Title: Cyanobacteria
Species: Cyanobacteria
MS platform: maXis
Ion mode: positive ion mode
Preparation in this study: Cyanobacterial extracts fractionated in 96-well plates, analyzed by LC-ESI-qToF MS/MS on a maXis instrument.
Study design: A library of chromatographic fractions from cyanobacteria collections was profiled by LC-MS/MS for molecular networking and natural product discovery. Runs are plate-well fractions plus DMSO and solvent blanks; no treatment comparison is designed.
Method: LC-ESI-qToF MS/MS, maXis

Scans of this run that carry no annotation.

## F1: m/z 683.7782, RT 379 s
over 20% | 253.074,350.101,352.101,353.102,354.095,358.230,359.227,438.793,556.852,559.550

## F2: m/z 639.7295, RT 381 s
over 20% | 109.098,188.914,243.127,269.942,276.130,313.176,404.061,552.270,553.296,637.261

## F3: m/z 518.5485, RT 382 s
over 20% | 280.162,316.160,426.238,427.245,486.259,487.265,515.329
5 to 20% | 256.014,293.137,356.198

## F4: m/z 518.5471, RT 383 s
over 20% | 426.244,486.263,487.263
5 to 20% | 261.107,300.137,342.189,343.196,375.178,481.337,488.262

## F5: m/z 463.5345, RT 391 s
over 20% | 171.061,175.171,193.965,201.141,211.061,314.244,332.029,337.160,348.983,393.224

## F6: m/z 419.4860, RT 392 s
over 20% | 84.886,119.009,177.124,227.121,293.136,337.230,338.236,351.105,357.175,403.369

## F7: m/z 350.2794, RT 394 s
over 20% | 119.083,228.933,232.930,253.040,269.073,290.893,309.087,320.903,327.160,348.195

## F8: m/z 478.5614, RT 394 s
over 20% | 285.139,289.077,329.199,434.258,435.254,449.280
5 to 20% | 139.072,213.801,240.930,450.286

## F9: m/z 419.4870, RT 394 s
over 20% | 122.063,149.094,155.069,207.094,317.256,337.238,338.225,342.185,356.025,382.324

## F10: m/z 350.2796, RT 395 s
over 20% | 109.096,165.921,197.951,211.064,227.134,241.306,259.076,274.120,292.885,348.092

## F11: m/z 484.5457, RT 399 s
over 20% | 392.256,452.275
5 to 20% | 192.041,300.197,338.408,341.186,352.217,393.253,453.280,481.347

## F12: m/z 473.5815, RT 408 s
over 20% | 135.002,212.111,287.202,332.214,354.161,361.248,362.265,393.164,404.441,449.254

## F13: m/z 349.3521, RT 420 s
over 20% | 109.099,163.111,202.127,235.131,238.106,270.310,271.320,308.081,333.303,347.254

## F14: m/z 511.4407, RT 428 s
over 20% | 429.260,430.266
5 to 20% | 179.071,215.136,245.809,353.136,369.237,373.901,409.124,471.353

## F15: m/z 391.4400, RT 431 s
over 20% | 149.020,168.952,168.990,200.157,304.904,314.336,347.190,349.199,363.190,388.397

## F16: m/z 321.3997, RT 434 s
over 20% | 107.965,185.925,215.121,221.148,228.172,262.927,264.915,296.684,319.147,319.219

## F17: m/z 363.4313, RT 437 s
over 20% | 158.963,247.205,286.308,287.105,317.051,317.933,320.906,343.209,349.352,361.235

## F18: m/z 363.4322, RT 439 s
over 20% | 108.866,147.120,181.020,223.989,263.124,286.308,287.312,347.264,353.768,361.236

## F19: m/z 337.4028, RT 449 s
over 20% | 263.158,264.165
5 to 20% | 110.050,121.061,156.036,201.079,222.156,258.283,278.187,299.164

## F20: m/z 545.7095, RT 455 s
over 20% | 111.038,133.070,147.089,201.090,244.093,271.133,342.863,457.141,543.282,543.491

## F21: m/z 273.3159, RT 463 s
over 20% | 109.103,151.147,230.217,231.224,248.228,251.147
5 to 20% | 164.155,211.201,237.835,271.078

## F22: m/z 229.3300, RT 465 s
over 20% | 101.060,103.074,117.089,139.109,145.119,153.126,173.151,191.173,199.120,209.193

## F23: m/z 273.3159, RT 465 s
over 20% | 212.205,230.216
5 to 20% | 99.909,132.094,149.130,158.959,197.098,211.208,247.261,248.230

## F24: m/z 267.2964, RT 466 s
over 20% | 229.213
5 to 20% | 95.087,109.098,137.135,185.082,211.208,215.127,224.204,228.229,247.223

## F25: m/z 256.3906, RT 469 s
over 20% | 102.094,137.096,139.034,144.136,215.197,223.106

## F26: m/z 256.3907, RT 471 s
over 20% | 97.920,101.948,111.119,175.113,179.103,200.202,210.105,213.918,217.002,223.134

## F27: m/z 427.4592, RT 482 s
over 20% | 193.082,195.120,223.029,226.950,288.920,350.884,374.232,380.843,380.898,396.229

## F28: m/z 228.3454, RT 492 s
over 20% | 103.078,109.096,135.947,139.821,145.927,158.964,163.939,181.119,202.031,225.128

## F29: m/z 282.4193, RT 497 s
over 20% | 109.102,128.104,135.109,142.125,174.058,223.106,239.886,243.231,247.242,265.253

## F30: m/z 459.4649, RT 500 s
over 20% | 133.978,231.132,240.099,256.960,265.158,349.161,381.289,396.984,424.892,457.343
